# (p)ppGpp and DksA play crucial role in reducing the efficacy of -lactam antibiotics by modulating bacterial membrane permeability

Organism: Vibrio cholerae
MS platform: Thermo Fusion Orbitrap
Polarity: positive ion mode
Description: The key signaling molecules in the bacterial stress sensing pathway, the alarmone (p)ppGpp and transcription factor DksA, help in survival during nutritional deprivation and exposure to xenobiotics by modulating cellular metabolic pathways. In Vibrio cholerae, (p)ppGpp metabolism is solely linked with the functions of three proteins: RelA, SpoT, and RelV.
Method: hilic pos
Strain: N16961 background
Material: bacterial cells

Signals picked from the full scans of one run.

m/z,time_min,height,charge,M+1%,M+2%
843.598,3.28,1.1e4,-,-,-
560.486,3.28,1.1e4,-,-,-
271.806,3.28,1.1e4,-,-,-
345.738,3.28,1.1e4,-,-,-
215.845,3.28,1.0e4,-,-,-
365.707,3.28,9.6e3,-,-,-
380.673,3.28,9.5e3,-,-,-
878.505,3.28,8.8e3,-,-,-
803.737,3.28,8.6e3,-,-,-
273.803,3.28,8.5e3,-,-,-
436.254,3.28,8.4e3,-,-,-
304.743,3.28,8.1e3,-,-,-
423.666,3.28,7.1e3,-,-,-
562.483,3.28,7.1e3,-,-,-
513.572,3.28,7.0e3,-,-,-
153.127,3.28,6.7e3,-,-,-
511.575,3.28,6.4e3,-,-,-
752.928,3.28,5.6e3,-,-,-
121.040,3.31,4.6e4,-,-,-
244.787,3.31,3.9e4,-,-,-
322.714,3.31,3.0e4,-,-,-
484.556,3.31,2.2e4,-,-,-
246.145,3.31,2.0e4,-,-,-
140.047,3.31,1.8e4,-,-,-
392.652,3.31,1.7e4,-,-,-
437.642,3.31,1.4e4,-,-,-
347.736,3.31,1.2e4,-,-,-
225.196,3.31,1.2e4,-,-,-
822.669,3.31,1.1e4,-,-,-
758.222,3.31,1.1e4,-,-,-
845.595,3.31,1.0e4,-,-,-
288.119,3.31,9.4e3,-,-,-
100.076,3.31,9.3e3,-,-,-
862.530,3.31,8.4e3,-,-,-
841.601,3.31,8.3e3,-,-,-
294.145,3.31,8.3e3,-,-,-
528.538,3.31,7.7e3,-,-,-
847.593,3.31,7.5e3,-,-,-
95.060,3.31,7.2e3,-,-,-
202.149,3.31,7.0e3,-,-,-
97.040,3.31,6.8e3,-,-,-
380.131,3.34,7.5e4,1,13,-
204.186,3.34,6.2e4,-,-,-
203.139,3.34,2.4e4,-,-,-
266.054,3.34,2.0e4,-,-,-
109.076,3.34,1.2e4,-,-,-
139.069,3.34,6.4e3,-,-,-
530.839,3.37,4.3e4,-,-,-
514.865,3.37,3.2e4,-,-,-
528.841,3.37,3.1e4,-,-,-
512.868,3.37,3.0e4,-,-,-
456.906,3.37,1.9e4,-,-,-
606.769,3.37,1.9e4,-,-,-
588.797,3.37,1.8e4,-,-,-
516.862,3.37,1.8e4,-,-,-
604.771,3.37,1.7e4,-,-,-
216.098,3.37,1.5e4,-,-,-
502.244,3.37,9.2e3,-,-,-
685.203,3.37,6.0e3,-,-,-
418.932,3.40,8.8e4,1,9,42
220.118,3.40,7.4e4,-,-,-
365.003,3.40,7.2e4,-,-,-
407.995,3.40,4.1e4,-,-,-
445.951,3.40,3.4e4,-,-,-
496.179,3.40,3.1e4,-,-,-
454.909,3.40,2.0e4,-,-,-
402.958,3.40,1.7e4,-,-,-
532.836,3.40,1.6e4,-,-,-
492.865,3.40,1.6e4,-,-,-
872.852,3.40,1.3e4,-,-,-
170.096,3.40,1.2e4,-,-,-
310.040,3.40,1.1e4,-,-,-
780.948,3.40,1.1e4,-,-,-
276.155,3.40,1.0e4,-,-,-
292.220,3.40,9.7e3,-,-,-
189.123,3.40,9.6e3,-,-,-
429.978,3.40,9.1e3,-,-,-
452.322,3.40,7.8e3,-,-,-
224.078,3.43,3.9e4,-,-,-
202.144,3.43,3.0e4,-,-,-
315.149,3.43,1.9e4,-,-,-
796.922,3.43,1.9e4,-,-,-
440.932,3.43,1.2e4,-,-,-
323.299,3.43,1.1e4,-,-,-
710.016,3.43,9.2e3,-,-,-
691.042,3.43,9.1e3,-,-,-
760.945,3.43,8.7e3,-,-,-
159.028,3.43,8.3e3,-,-,-
856.878,3.43,7.6e3,-,-,-
447.949,3.43,7.2e3,-,-,-
492.159,3.43,6.8e3,-,-,-
309.247,3.43,6.5e3,-,-,-
409.994,3.43,5.7e3,-,-,-
246.243,3.46,7.7e4,-,-,-
597.107,3.46,5.9e4,-,-,-
158.154,3.46,5.1e4,-,-,-
633.083,3.46,4.3e4,1,21,-
202.946,3.46,2.9e4,-,-,-
201.418,3.46,2.8e4,-,-,-
136.022,3.46,2.6e4,-,-,-
390.162,3.46,2.5e4,-,-,-
991.071,3.46,2.5e4,-,-,-
247.246,3.46,2.3e4,-,-,-
262.034,3.46,2.1e4,-,-,-
137.026,3.46,2.0e4,-,-,-
782.946,3.46,1.7e4,-,-,-
392.022,3.46,1.3e4,-,-,-
203.081,3.46,1.2e4,-,-,-
711.011,3.46,1.2e4,-,-,-
975.097,3.46,1.2e4,-,-,-
139.046,3.46,9.0e3,-,-,-
123.117,3.46,7.4e3,-,-,-
125.043,3.46,5.6e3,-,-,-
917.138,3.49,9.3e4,1,40,45
102.091,3.49,8.4e4,-,-,-
724.987,3.49,8.1e4,1,31,28
203.177,3.49,6.4e4,-,-,-
329.026,3.49,3.9e4,-,-,-
266.088,3.49,3.8e4,-,-,-
707.016,3.49,3.8e4,-,-,-
284.099,3.49,3.4e4,-,-,-
573.109,3.49,3.1e4,1,31,-
591.120,3.49,2.5e4,-,-,-
798.920,3.49,2.5e4,-,-,-
901.164,3.49,2.3e4,-,-,-
346.998,3.49,2.1e4,-,-,-
242.139,3.49,1.9e4,-,-,-
202.349,3.49,1.7e4,-,-,-
881.161,3.49,1.7e4,-,-,-
202.011,3.49,1.6e4,-,-,-
296.210,3.49,1.6e4,-,-,-
300.138,3.49,1.5e4,-,-,-
137.139,3.49,1.5e4,-,-,-
800.917,3.49,1.4e4,-,-,-
136.950,3.49,1.2e4,-,-,-
750.008,3.49,1.2e4,-,-,-
903.162,3.49,1.1e4,-,-,-
134.063,3.49,1.1e4,-,-,-
744.972,3.49,1.0e4,-,-,-
282.083,3.49,9.4e3,-,-,-
248.186,3.49,9.3e3,-,-,-
292.067,3.49,8.8e3,-,-,-
283.067,3.49,8.6e3,-,-,-
255.072,3.49,8.5e3,-,-,-
202.210,3.49,7.9e3,-,-,-
268.830,3.49,7.7e3,-,-,-
367.056,3.49,7.3e3,-,-,-
289.237,3.49,7.0e3,-,-,-
107.086,3.49,6.4e3,-,-,-
367.000,3.51,2.8e4,-,-,-
651.037,3.51,2.7e4,1,27,29
137.473,3.51,2.4e4,-,-,-
136.620,3.51,2.2e4,-,-,-
137.140,3.51,1.8e4,-,-,-
308.479,3.51,1.8e4,-,-,-
267.919,3.51,1.5e4,-,-,-
676.076,3.51,1.3e4,-,-,-
865.188,3.51,1.2e4,-,-,-
534.169,3.51,1.1e4,-,-,-
359.984,3.51,8.3e3,-,-,-
307.360,3.51,8.2e3,-,-,-
221.138,3.51,6.3e3,-,-,-
722.990,3.54,8.1e4,-,-,-
309.048,3.54,6.7e4,1,12,-
322.055,3.54,3.5e4,-,-,-
305.619,3.54,1.9e4,-,-,-
993.068,3.54,1.8e4,1,38,45
119.035,3.54,1.7e4,-,-,-
598.110,3.54,1.6e4,-,-,-
635.063,3.54,1.5e4,-,-,-
270.265,3.54,1.2e4,-,-,-
234.097,3.54,9.7e3,-,-,-
427.378,3.54,9.5e3,-,-,-
448.254,3.54,8.6e3,-,-,-
159.113,3.54,7.0e3,-,-,-
173.092,3.54,6.0e3,-,-,-
651.055,3.57,5.5e4,1,23,-
709.013,3.57,3.0e4,-,-,-
553.164,3.57,2.4e4,-,-,-
385.343,3.57,2.4e4,-,-,-
307.109,3.57,1.6e4,-,-,-
304.044,3.57,1.6e4,-,-,-
404.143,3.57,1.5e4,-,-,-
312.130,3.57,1.5e4,-,-,-
269.142,3.57,1.3e4,-,-,-
203.086,3.57,9.4e3,-,-,-
992.074,3.57,8.1e3,-,-,-
759.222,3.57,7.5e3,-,-,-
268.070,3.57,6.8e3,-,-,-
189.052,3.57,6.6e3,-,-,-
325.126,3.60,3.6e4,-,-,-
137.026,3.60,2.8e4,-,-,-
110.035,3.60,2.6e4,-,-,-
535.153,3.60,2.4e4,-,-,-
137.064,3.60,2.3e4,-,-,-
137.061,3.60,1.5e4,-,-,-
635.081,3.60,1.5e4,-,-,-
346.003,3.60,1.3e4,-,-,-
590.136,3.60,1.2e4,-,-,-
843.206,3.60,1.0e4,-,-,-
